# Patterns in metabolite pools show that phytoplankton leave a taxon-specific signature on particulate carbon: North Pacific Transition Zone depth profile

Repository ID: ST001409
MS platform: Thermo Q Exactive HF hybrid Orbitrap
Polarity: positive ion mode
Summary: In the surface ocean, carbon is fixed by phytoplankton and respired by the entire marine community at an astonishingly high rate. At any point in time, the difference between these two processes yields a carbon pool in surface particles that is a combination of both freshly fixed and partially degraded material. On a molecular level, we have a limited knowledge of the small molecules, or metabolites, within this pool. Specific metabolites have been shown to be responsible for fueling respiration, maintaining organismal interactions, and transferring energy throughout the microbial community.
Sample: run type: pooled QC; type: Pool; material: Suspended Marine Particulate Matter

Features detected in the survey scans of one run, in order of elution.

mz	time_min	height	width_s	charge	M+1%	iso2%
112.051	11.64	7.7e4	131	-	-	-
491.224	11.64	7.5e4	13	-	-	-
418.159	11.64	6.0e4	6	-	-	-
151.070	11.64	5.4e4	13	-	-	-
564.130	11.64	5.2e4	12	-	-	-
135.067	11.64	4.8e4	50	-	-	-
376.130	11.64	4.8e4	8	-	-	-
365.093	11.64	4.4e4	8	-	-	-
253.077	11.64	4.0e4	8	-	-	-
384.221	11.64	4.0e4	128	-	-	-
180.113	11.64	3.4e4	62	-	-	-
175.098	11.64	3.2e4	47	-	-	-
131.118	11.66	1.6e5	196	-	-	-
138.066	11.66	8.0e4	162	-	-	-
160.097	11.66	5.8e4	59	-	-	-
323.064	11.66	3.7e4	10	-	-	-
168.044	11.67	1.9e5	76	-	-	-
149.060	11.67	5.6e4	76	-	-	-
365.207	11.69	7.5e4	59	-	-	-
241.004	11.69	4.2e4	92	-	-	-
182.129	11.69	3.5e4	17	-	-	-
91.030	11.69	3.5e4	49	-	-	-
562.889	11.69	3.1e4	5	-	-	-
162.103	11.69	3.1e4	26	-	-	-
150.112	11.69	3.1e4	25	-	-	-
170.118	11.70	4.6e4	171	-	-	-
171.062	11.70	3.8e4	8	-	-	-
232.119	11.70	3.7e4	69	-	-	-
190.097	11.70	3.2e4	34	-	-	-
148.106	11.72	1.0e5	91	-	-	-
340.036	11.72	9.2e4	9	-	-	-
213.094	11.72	8.5e4	47	-	-	-
113.091	11.72	7.3e4	102	-	-	-
189.123	11.72	3.9e4	9	-	-	-
87.045	11.73	2.1e5	4	-	-	-
210.072	11.73	5.9e4	11	-	-	-
169.046	11.73	5.2e4	33	-	-	-
85.040	11.73	3.5e4	48	-	-	-
178.098	11.73	3.3e4	166	-	-	-
122.060	11.73	3.1e4	50	-	-	-
142.010	11.75	3.3e4	15	-	-	-
153.066	11.75	3.1e4	11	-	-	-
91.055	11.76	6.2e4	75	-	-	-
263.106	11.76	6.0e4	7	-	-	-
72.045	11.76	4.8e4	32	-	-	-
276.093	11.76	4.8e4	87	-	-	-
69.034	11.76	4.7e4	9	-	-	-
217.107	11.76	4.5e4	47	-	-	-
277.088	11.76	4.3e4	90	-	-	-
189.062	11.76	3.6e4	16	-	-	-
224.037	11.76	3.3e4	34	-	-	-
148.087	11.78	5.9e4	138	-	-	-
354.051	11.78	4.8e4	18	-	-	-
243.036	11.78	4.0e4	8	-	-	-
179.126	11.78	3.9e4	31	-	-	-
110.072	11.79	2.3e5	15	-	-	-
128.071	11.79	6.0e4	37	-	-	-
115.060	11.81	5.5e4	10	-	-	-
158.081	11.81	3.1e4	28	-	-	-
172.181	11.82	4.6e4	47	-	-	-
458.883	11.82	3.5e4	29	-	-	-
115.050	11.82	3.3e4	38	-	-	-
319.114	11.84	5.9e4	9	-	-	-
85.077	11.84	4.1e4	24	-	-	-
181.048	11.84	3.7e4	12	-	-	-
111.067	11.85	8.1e4	179	-	-	-
176.082	11.85	3.0e4	17	-	-	-
224.128	11.87	1.0e5	462	-	-	-
339.345	11.87	9.3e4	105	-	-	-
266.123	11.88	4.7e4	15	-	-	-
88.040	11.92	9.1e4	8	-	-	-
353.207	11.93	4.7e4	53	-	-	-
514.946	11.93	4.1e4	9	-	-	-
175.012	11.93	3.2e4	7	-	-	-
169.097	11.93	3.1e4	25	-	-	-
216.063	11.95	1.6e5	11	-	-	-
182.059	11.95	1.3e5	9	-	-	-
181.170	11.95	1.1e5	324	-	-	-
326.032	11.95	8.6e4	10	-	-	-
181.062	11.95	8.4e4	9	-	-	-
326.020	11.95	5.9e4	8	-	-	-
410.001	11.95	4.7e4	10	-	-	-
282.042	11.95	4.2e4	8	-	-	-
162.103	11.95	4.0e4	60	-	-	-
140.118	11.95	3.2e4	26	-	-	-
297.044	11.95	3.1e4	6	-	-	-
121.032	11.96	3.7e4	55	-	-	-
130.134	11.96	3.0e4	33	-	-	-
145.061	11.99	8.2e4	15	-	-	-
254.030	11.99	4.2e4	9	-	-	-
370.234	11.99	4.0e4	60	-	-	-
111.039	11.99	3.2e4	33	-	-	-
261.108	12.01	5.2e4	11	-	-	-
93.022	12.01	3.2e4	26	-	-	-
120.066	12.02	4.1e4	16	-	-	-
179.093	12.02	3.3e4	6	-	-	-
246.156	12.04	9.9e4	14	-	-	-
284.295	12.04	3.4e4	48	-	-	-
110.072	12.05	2.5e5	31	-	-	-
105.043	12.05	1.2e5	114	-	-	-
115.060	12.05	4.6e4	5	-	-	-
188.128	12.05	3.4e4	41	-	-	-
356.279	12.07	5.1e4	12	-	-	-
146.118	12.07	5.0e4	67	-	-	-
236.916	12.07	3.3e4	8	-	-	-
246.134	12.07	3.2e4	16	-	-	-
499.952	12.07	3.1e4	16	-	-	-
242.223	12.08	7.1e4	29	-	-	-
210.087	12.08	4.4e4	110	-	-	-
124.076	12.08	4.3e4	131	-	-	-
244.984	12.08	3.8e4	49	-	-	-
60.082	12.11	4.2e4	131	-	-	-
176.103	12.13	1.0e5	11	-	-	-
183.037	12.14	1.1e5	12	-	-	-
159.077	12.14	9.9e4	11	-	-	-
193.063	12.14	5.3e4	26	-	-	-
218.150	12.14	4.6e4	17	-	-	-
150.066	12.14	3.6e4	20	-	-	-
193.109	12.14	3.6e4	69	-	-	-
149.082	12.16	6.7e4	187	-	-	-
164.611	12.16	3.5e4	67	-	-	-
308.116	12.19	3.9e4	10	-	-	-
266.106	12.19	3.0e4	7	-	-	-
411.066	12.22	4.3e4	13	-	-	-
416.051	12.23	1.6e5	13	1	25	-
352.058	12.23	4.4e4	13	-	-	-
587.248	12.23	3.9e4	24	-	-	-
190.050	12.25	3.8e4	57	-	-	-
315.999	12.25	3.7e4	25	-	-	-
649.883	12.25	3.5e4	12	-	-	-
136.051	12.25	3.4e4	51	-	-	-
158.027	12.25	3.3e4	73	-	-	-
415.981	12.25	3.2e4	6	-	-	-
543.942	12.25	3.2e4	15	-	-	-
166.097	12.26	1.5e5	213	-	-	-
181.048	12.26	4.5e4	32	-	-	-
163.525	12.26	3.3e4	40	-	-	-
274.274	12.26	3.2e4	201	-	-	-
228.196	12.29	6.4e4	105	-	-	-
190.071	12.29	5.2e4	6	-	-	-
136.062	12.29	4.5e4	27	-	-	-
176.082	12.29	3.3e4	9	-	-	-
177.055	12.29	3.1e4	111	-	-	-
285.144	12.31	2.7e5	11	2	32	-
259.030	12.31	2.4e5	8	-	-	-
115.060	12.31	6.1e4	6	-	-	-
187.127	12.31	4.6e4	202	-	-	-
166.086	12.31	4.0e4	91	-	-	-
207.073	12.33	1.5e5	83	-	-	-
399.144	12.33	4.1e4	10	-	-	-
115.095	12.33	3.8e4	143	-	-	-
123.092	12.34	6.7e4	156	-	-	-
382.065	12.34	6.2e4	7	-	-	-
156.593	12.34	3.3e4	7	-	-	-
292.063	12.36	9.8e4	9	-	-	-
165.051	12.36	7.4e4	49	-	-	-
274.069	12.36	6.0e4	5	-	-	-
227.034	12.36	3.7e4	6	-	-	-
213.054	12.36	3.2e4	5	-	-	-
211.056	12.37	2.0e5	9	-	-	-
89.116	12.37	1.7e5	36	-	-	-
171.076	12.37	1.3e5	9	-	-	-
336.096	12.37	9.1e4	10	-	-	-
336.053	12.37	5.3e4	7	-	-	-
233.038	12.37	4.7e4	7	-	-	-
229.067	12.37	4.4e4	8	-	-	-
357.027	12.39	6.1e4	9	-	-	-
206.077	12.39	5.7e4	12	-	-	-
167.046	12.40	1.3e5	182	-	-	-
139.087	12.40	8.9e4	107	-	-	-
396.037	12.40	3.8e4	50	-	-	-
144.004	12.40	3.5e4	35	-	-	-
108.081	12.40	3.4e4	40	-	-	-
294.060	12.40	3.3e4	4	-	-	-
142.123	12.40	3.1e4	34	-	-	-
92.071	12.42	5.7e4	20	-	-	-
401.247	12.42	4.8e4	51	-	-	-
188.128	12.42	4.3e4	15	-	-	-
279.159	12.43	4.4e4	107	-	-	-
278.080	12.43	3.6e4	6	-	-	-
216.972	12.43	3.4e4	13	-	-	-
222.149	12.43	3.2e4	23	-	-	-
315.300	12.43	3.2e4	25	-	-	-
313.143	12.45	5.6e4	28	-	-	-
195.088	12.45	4.0e4	126	-	-	-
256.263	12.45	3.7e4	91	-	-	-
227.483	12.45	3.6e4	38	-	-	-
225.207	12.46	8.9e4	187	-	-	-
193.134	12.46	7.1e4	176	-	-	-
377.146	12.46	4.8e4	10	-	-	-
277.199	12.46	4.0e4	191	-	-	-
98.060	12.46	3.8e4	93	-	-	-
156.138	12.46	3.2e4	23	-	-	-
130.123	12.48	6.4e4	28	-	-	-
415.107	12.48	4.1e4	6	-	-	-
265.080	12.48	4.1e4	19	-	-	-
202.108	12.48	3.7e4	15	-	-	-
413.110	12.49	8.6e4	8	-	-	-
259.129	12.49	3.9e4	23	-	-	-
370.234	12.49	3.7e4	9	-	-	-
564.129	12.49	3.2e4	7	-	-	-
371.187	12.51	6.3e4	8	-	-	-
414.980	12.51	6.1e4	61	-	-	-
417.156	12.51	5.9e4	8	-	-	-
144.065	12.51	5.3e4	7	-	-	-
161.096	12.51	3.9e4	69	-	-	-
232.119	12.51	3.9e4	24	-	-	-
239.139	12.52	1.6e5	201	-	-	-
103.956	12.52	1.5e5	86	-	-	-
162.076	12.52	1.4e5	7	-	-	-
257.150	12.52	7.8e4	90	-	-	-
213.094	12.52	7.4e4	26	-	-	-
236.113	12.52	4.4e4	13	-	-	-
647.884	12.52	3.0e4	11	-	-	-
157.170	12.54	2.0e5	134	-	-	-
86.097	12.54	5.7e4	43	-	-	-
102.022	12.54	4.1e4	11	-	-	-
119.069	12.54	3.8e4	19	-	-	-
127.070	12.54	3.7e4	50	-	-	-
137.082	12.55	3.1e4	9	-	-	-
241.025	12.57	5.1e4	35	-	-	-
499.951	12.57	3.1e4	6	-	-	-
175.083	12.58	2.4e5	9	-	-	-
163.075	12.58	5.1e4	131	-	-	-
264.090	12.58	5.0e4	8	-	-	-
145.001	12.58	3.7e4	8	-	-	-
193.108	12.58	3.2e4	34	-	-	-
115.059	12.60	7.3e4	17	-	-	-
167.081	12.60	3.1e4	61	-	-	-
183.037	12.61	9.7e4	10	-	-	-
107.061	12.61	3.2e4	181	-	-	-
434.187	12.63	4.6e4	10	-	-	-
142.048	12.63	3.1e4	14	-	-	-
219.098	12.64	4.0e4	10	-	-	-
88.040	12.67	6.5e4	9	-	-	-
197.041	12.67	5.2e4	9	-	-	-
91.030	12.67	3.3e4	54	-	-	-
238.067	12.69	1.2e5	8	-	-	-
146.129	12.70	5.4e4	32	-	-	-
257.989	12.70	3.1e4	19	-	-	-
278.211	12.74	5.1e4	128	-	-	-
145.076	12.74	3.2e4	42	-	-	-
127.087	12.75	2.4e5	4	-	-	-
113.108	12.75	2.3e5	4	-	-	-
116.082	12.75	2.2e5	5	-	-	-
117.102	12.75	1.9e5	5	-	-	-
131.082	12.75	1.9e5	4	-	-	-
109.076	12.75	1.9e5	200	-	-	-
106.087	12.75	1.9e5	201	-	-	-
296.046	12.75	1.8e5	15	-	-	-
84.056	12.75	1.6e5	4	-	-	-
125.107	12.75	1.6e5	201	-	-	-
143.082	12.75	1.6e5	24	-	-	-
154.097	12.75	1.5e5	4	-	-	-
145.097	12.75	1.5e5	8	-	-	-
122.071	12.75	1.4e5	9	-	-	-
136.087	12.75	1.4e5	165	-	-	-
100.051	12.75	1.3e5	4	-	-	-
89.035	12.75	1.2e5	5	-	-	-
114.067	12.75	1.2e5	5	-	-	-
168.113	12.75	1.2e5	4	-	-	-
138.103	12.75	1.2e5	4	-	-	-
105.066	12.75	1.1e5	5	-	-	-
152.082	12.75	1.1e5	202	-	-	-
103.051	12.75	1.1e5	4	-	-	-
151.098	12.75	1.1e5	18	-	-	-
167.093	12.75	1.1e5	13	-	-	-
100.040	12.75	9.2e4	5	-	-	-
60.056	12.75	8.8e4	14	-	-	-
127.062	12.75	8.8e4	6	-	-	-
150.103	12.75	8.1e4	15	-	-	-
140.118	12.75	7.9e4	5	-	-	-
127.050	12.75	7.6e4	17	-	-	-
85.040	12.75	7.6e4	5	-	-	-
74.072	12.75	6.5e4	84	-	-	-
88.051	12.75	6.3e4	102	-	-	-
135.076	12.75	6.2e4	29	-	-	-
85.051	12.75	6.1e4	70	-	-	-
181.108	12.75	6.0e4	5	-	-	-
119.083	12.75	6.0e4	5	-	-	-
129.077	12.75	5.9e4	45	-	-	-
157.097	12.75	5.7e4	8	-	-	-
115.050	12.75	5.6e4	9	-	-	-
141.102	12.75	5.0e4	21	-	-	-
153.102	12.75	4.9e4	110	-	-	-
168.077	12.75	4.8e4	56	-	-	-
134.118	12.75	4.5e4	123	-	-	-
169.097	12.75	4.5e4	13	-	-	-
139.050	12.75	4.3e4	131	-	-	-
120.102	12.75	4.1e4	16	-	-	-
179.093	12.75	3.8e4	23	-	-	-
150.112	12.75	3.7e4	61	-	-	-
187.108	12.75	3.7e4	45	-	-	-
177.113	12.75	3.7e4	18	-	-	-
159.113	12.75	3.5e4	15	-	-	-
198.124	12.75	3.4e4	84	-	-	-
182.129	12.75	3.3e4	28	-	-	-
162.112	12.75	3.2e4	9	-	-	-
82.066	12.75	3.0e4	12	-	-	-
176.067	12.77	6.6e4	8	-	-	-
175.098	12.77	3.4e4	67	-	-	-
280.002	12.77	3.2e4	13	-	-	-
163.525	12.77	3.2e4	10	-	-	-
222.149	12.77	3.1e4	27	-	-	-
543.941	12.78	3.8e4	40	-	-	-
183.073	12.83	5.6e4	100	-	-	-
139.028	12.84	3.3e4	7	-	-	-
217.008	12.84	3.0e4	49	-	-	-
587.248	12.89	4.1e4	38	-	-	-
187.144	12.92	9.2e4	49	-	-	-
544.939	12.92	6.0e4	17	-	-	-
500.949	12.92	3.5e4	27	-	-	-
166.086	12.92	3.5e4	40	-	-	-
560.079	12.92	3.3e4	5	-	-	-
503.912	12.92	3.1e4	15	-	-	-
396.970	12.93	1.0e5	144	-	-	-
647.884	12.93	4.3e4	27	-	-	-
180.054	12.93	4.2e4	85	-	-	-
244.984	12.93	3.1e4	5	-	-	-
101.071	12.95	2.5e5	15	-	-	-
398.968	12.95	4.5e4	59	-	-	-
284.295	12.95	3.3e4	12	-	-	-
124.004	12.95	3.1e4	46	-	-	-
115.060	12.96	6.3e4	22	-	-	-
350.017	13.02	3.5e4	39	-	-	-
153.066	13.02	3.2e4	31	-	-	-
201.039	13.04	2.5e5	197	-	-	-
120.091	13.04	3.6e4	202	-	-	-
203.036	13.05	3.1e4	75	-	-	-
98.985	13.08	3.4e4	10	-	-	-
193.108	13.08	3.0e4	38	-	-	-
87.092	13.13	3.0e4	14	-	-	-
180.070	13.14	5.2e4	5	-	-	-
269.059	13.14	3.6e4	5	-	-	-
153.091	13.14	3.2e4	53	-	-	-
118.065	13.16	2.6e5	151	-	-	-
267.061	13.16	9.6e4	7	-	-	-
223.057	13.16	8.3e4	6	-	-	-
213.094	13.16	5.6e4	24	-	-	-
186.055	13.16	4.8e4	5	-	-	-
256.263	13.16	4.2e4	46	-	-	-
227.481	13.16	3.8e4	17	-	-	-
122.097	13.16	3.8e4	120	-	-	-
325.052	13.16	3.1e4	5	-	-	-
133.105	13.16	3.0e4	11	-	-	-
126.035	13.16	3.0e4	25	-	-	-
84.058	13.17	7.2e4	12	-	-	-
285.029	13.17	4.6e4	15	-	-	-
608.088	13.17	4.3e4	8	-	-	-
311.051	13.17	3.5e4	7	-	-	-
97.076	13.19	2.1e5	74	-	-	-
135.048	13.21	8.1e4	19	-	-	-
540.211	13.21	6.1e4	89	-	-	-
190.098	13.21	3.3e4	51	-	-	-
232.119	13.22	4.1e4	12	-	-	-
143.154	13.22	3.9e4	32	-	-	-
396.037	13.22	3.3e4	57	-	-	-
370.234	13.22	3.2e4	78	-	-	-
101.071	13.24	2.5e5	15	-	-	-
142.054	13.24	1.5e5	199	-	-	-
126.078	13.24	4.8e4	17	-	-	-
503.912	13.24	3.6e4	61	-	-	-
115.050	13.24	3.1e4	87	-	-	-
333.026	13.25	4.1e4	37	-	-	-
223.075	13.25	3.8e4	9	-	-	-
167.081	13.25	3.1e4	32	-	-	-
180.113	13.27	3.9e4	132	-	-	-
277.053	13.31	8.3e4	7	-	-	-
156.138	13.33	3.3e4	14	-	-	-
127.025	13.34	6.7e4	7	-	-	-
64.065	13.34	4.4e4	43	-	-	-
325.043	13.36	3.8e4	16	-	-	-
126.075	13.36	3.1e4	65	-	-	-
142.048	13.36	3.1e4	20	-	-	-
397.971	13.37	4.8e4	163	-	-	-
175.098	13.40	3.0e4	13	-	-	-
184.037	13.42	4.6e4	5	-	-	-
314.997	13.43	1.9e5	151	-	-	-
232.984	13.43	3.7e4	72	-	-	-
227.480	13.43	3.5e4	15	-	-	-
107.049	13.43	3.0e4	7	-	-	-
350.017	13.45	3.8e4	72	-	-	-
101.108	13.45	3.2e4	45	-	-	-
120.102	13.45	3.1e4	52	-	-	-
101.071	13.46	2.4e5	15	-	-	-
175.144	13.46	4.9e4	15	-	-	-
270.011	13.48	9.0e4	151	-	-	-
138.027	13.49	1.9e5	200	-	-	-
348.070	13.49	3.3e4	31	-	-	-
213.094	13.51	5.0e4	30	-	-	-
150.066	13.51	3.3e4	37	-	-	-
183.098	13.52	1.1e5	200	-	-	-
138.091	13.52	3.7e4	55	-	-	-
142.048	13.52	3.7e4	16	-	-	-
144.052	13.52	3.5e4	130	-	-	-
150.112	13.54	3.2e4	7	-	-	-
523.896	13.54	3.1e4	51	-	-	-
165.064	13.55	1.8e5	201	-	-	-
166.082	13.57	7.0e4	75	-	-	-
126.091	13.57	3.5e4	148	-	-	-
